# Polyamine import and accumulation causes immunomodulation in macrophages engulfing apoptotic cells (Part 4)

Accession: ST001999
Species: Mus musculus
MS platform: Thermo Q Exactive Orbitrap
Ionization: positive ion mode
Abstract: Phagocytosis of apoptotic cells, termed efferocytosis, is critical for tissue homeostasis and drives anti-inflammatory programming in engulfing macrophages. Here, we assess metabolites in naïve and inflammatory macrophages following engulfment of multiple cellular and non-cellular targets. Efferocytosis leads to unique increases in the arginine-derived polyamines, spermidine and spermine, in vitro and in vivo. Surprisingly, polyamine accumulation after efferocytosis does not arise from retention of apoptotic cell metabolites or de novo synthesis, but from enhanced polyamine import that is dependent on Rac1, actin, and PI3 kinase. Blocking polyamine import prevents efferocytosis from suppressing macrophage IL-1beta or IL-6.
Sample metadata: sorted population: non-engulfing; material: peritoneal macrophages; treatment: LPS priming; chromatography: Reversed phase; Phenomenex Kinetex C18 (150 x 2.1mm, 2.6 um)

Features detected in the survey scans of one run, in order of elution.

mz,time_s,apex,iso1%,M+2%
139.070,211,9.3e4,-,-
126.079,211,8.0e4,-,-
101.048,211,7.8e4,-,-
134.045,211,7.8e4,-,-
139.050,211,7.4e4,-,-
111.079,211,7.4e4,-,-
106.050,211,6.3e4,-,-
183.087,211,6.0e4,-,-
158.056,211,5.4e4,-,-
147.076,211,5.4e4,-,-
178.108,211,4.8e4,-,-
184.071,211,4.6e4,-,-
204.087,211,4.4e4,-,-
125.058,211,4.4e4,-,-
73.049,211,4.2e4,-,-
718.851,211,3.6e4,-,-
114.042,211,3.6e4,-,-
169.072,211,3.5e4,-,-
130.097,211,3.5e4,-,-
89.035,211,3.2e4,-,-
209.103,211,2.6e4,-,-
213.098,211,2.2e4,-,-
80.050,211,4.5e5,6,-
96.069,211,3.5e5,-,-
156.077,211,3.3e5,-,-
142.061,211,3.0e5,-,-
73.040,211,2.1e5,-,-
176.105,211,1.2e5,-,-
172.071,211,1.1e5,-,-
147.066,211,8.3e4,-,-
181.072,211,6.9e4,-,-
193.072,211,6.8e4,-,-
69.054,211,5.8e4,-,-
211.082,211,5.7e4,-,-
205.108,211,4.7e4,-,-
79.042,211,3.9e4,-,-
70.029,211,3.5e4,-,-
148.074,211,2.5e4,-,-
184.075,211,2.5e4,-,-
413.265,212,1.2e5,24,-
391.283,212,1.1e5,-,-
99.059,212,7.8e4,-,-
141.053,212,3.5e4,-,-
124.040,212,2.5e4,-,-
164.095,212,2.2e4,-,-
210.127,212,5.8e4,-,-
105.043,212,1.5e6,5,-
111.075,212,5.0e4,-,-
130.097,212,3.5e4,-,-
178.116,212,2.9e4,-,-
680.477,212,2.8e4,-,-
132.003,212,2.8e4,-,-
214.108,212,2.7e4,-,-
74.061,213,9.1e5,-,-
83.059,213,5.0e5,-,-
100.060,213,3.1e5,-,-
86.037,213,7.1e4,-,-
132.056,213,6.8e4,-,-
173.082,213,5.9e4,-,-
206.103,213,5.8e4,-,-
137.090,213,5.4e4,-,-
118.065,213,3.7e4,-,-
110.060,213,3.6e4,-,-
166.080,213,3.3e4,-,-
176.082,213,3.3e4,-,-
703.572,213,2.9e4,-,-
126.055,213,2.8e4,-,-
131.060,213,2.6e4,-,-
157.080,213,2.5e4,-,-
158.071,213,2.4e4,-,-
137.095,214,3.6e4,-,-
206.894,214,3.2e4,-,-
124.083,214,1.1e5,-,-
228.195,215,3.1e4,-,-
131.118,215,3.4e4,-,-
366.372,215,2.2e4,-,-
162.907,216,3.1e4,-,-
162.066,216,4.3e4,-,-
133.051,216,3.5e4,-,-
178.097,216,3.2e4,-,-
113.075,217,9.7e4,-,-
86.037,217,7.8e4,-,-
113.068,217,7.6e4,-,-
114.079,217,2.9e4,-,-
89.060,217,2.2e4,-,-
112.051,217,1.4e6,-,-
74.061,217,1.2e6,-,-
123.055,217,5.7e5,-,-
75.056,217,5.7e5,-,-
84.056,217,5.2e5,-,-
107.061,217,3.2e5,-,-
128.058,217,2.6e5,-,-
97.040,217,2.4e5,-,-
103.051,217,2.3e5,-,-
115.087,217,2.3e5,-,-
127.050,217,1.9e5,-,-
88.040,217,1.1e5,-,-
113.067,217,9.3e4,-,-
151.074,217,7.2e4,-,-
126.030,217,5.8e4,-,-
117.022,217,5.0e4,-,-
155.101,217,3.9e4,-,-
189.076,217,2.6e4,-,-
119.082,217,2.4e4,-,-
168.096,217,2.1e4,-,-
84.081,217,1.0e5,-,-
130.097,217,2.8e4,-,-
80.038,217,2.1e4,-,-
101.061,218,1.3e5,-,-
172.096,218,3.0e4,-,-
164.093,218,2.1e4,-,-
150.066,219,1.4e5,-,-
102.092,219,9.7e4,-,-
130.061,219,6.2e4,-,-
106.051,219,3.8e4,-,-
113.077,219,3.6e4,-,-
160.087,219,2.6e4,-,-
114.030,219,2.5e4,-,-
141.066,219,2.4e5,-,-
163.132,219,1.7e5,-,-
114.055,219,1.0e5,-,-
198.087,219,9.2e4,-,-
131.045,219,7.7e4,-,-
106.050,219,6.3e4,-,-
170.056,219,6.1e4,-,-
165.983,219,6.1e4,-,-
75.032,219,4.1e4,-,-
187.126,219,3.2e4,-,-
136.082,219,3.2e4,-,-
149.090,219,3.2e4,-,-
132.003,219,2.8e4,-,-
65.020,219,2.7e4,-,-
140.071,219,2.7e4,-,-
136.075,219,2.6e4,-,-
150.085,219,2.2e4,-,-
155.064,219,2.2e4,-,-
123.067,220,1.6e5,-,-
100.112,220,6.6e4,-,-
153.085,220,4.0e4,-,-
170.092,220,3.4e4,-,-
250.177,220,2.3e4,-,-
166.061,220,8.8e4,-,-
140.118,220,6.0e4,-,-
198.106,220,4.6e4,-,-
106.001,220,3.3e4,-,-
144.102,220,3.1e4,-,-
85.053,220,2.8e4,-,-
74.024,220,2.7e4,-,-
122.047,220,2.5e4,-,-
114.079,220,2.3e4,-,-
228.195,220,2.1e4,-,-
112.051,220,1.3e6,4,-
107.061,220,2.5e5,-,-
81.050,220,3.9e4,-,-
95.061,221,1.3e6,-,-
124.051,221,1.1e6,-,-
125.090,221,1.0e6,-,-
167.092,221,2.7e5,-,-
113.035,221,2.3e5,-,-
100.076,221,1.0e5,-,-
86.037,221,8.3e4,-,-
142.097,221,6.3e4,-,-
707.167,221,6.2e4,55,57
122.059,221,5.3e4,-,-
133.063,221,4.7e4,-,-
199.180,221,3.2e4,-,-
220.082,221,2.9e4,-,-
148.050,221,2.8e4,-,-
138.030,221,2.1e4,-,-
72.045,221,1.1e6,-,-
82.053,221,3.1e5,-,-
112.063,221,2.5e5,-,-
82.042,221,1.8e5,-,-
73.053,221,1.7e5,-,-
113.067,221,1.1e5,-,-
140.076,221,7.2e4,-,-
113.068,221,7.1e4,-,-
100.053,221,6.5e4,-,-
100.069,221,3.6e4,-,-
702.212,221,1.5e5,63,50
132.055,221,5.5e4,-,-
76.042,221,2.8e4,-,-
140.077,222,8.0e4,-,-
113.067,222,8.4e4,-,-
86.037,222,8.4e4,-,-
86.080,222,5.9e4,-,-
138.906,222,6.2e4,-,-
155.069,222,2.5e4,-,-
132.055,223,4.6e4,-,-
75.064,223,2.8e4,-,-
126.055,223,2.2e4,-,-
86.037,223,5.8e4,-,-
103.087,223,2.6e4,-,-
124.051,224,6.4e5,-,-
76.040,224,1.5e6,-,-
85.043,224,4.7e4,-,-
81.048,225,7.1e4,-,-
89.069,225,9.4e5,-,-
90.977,226,9.2e5,-,-
80.949,226,1.0e6,-,-
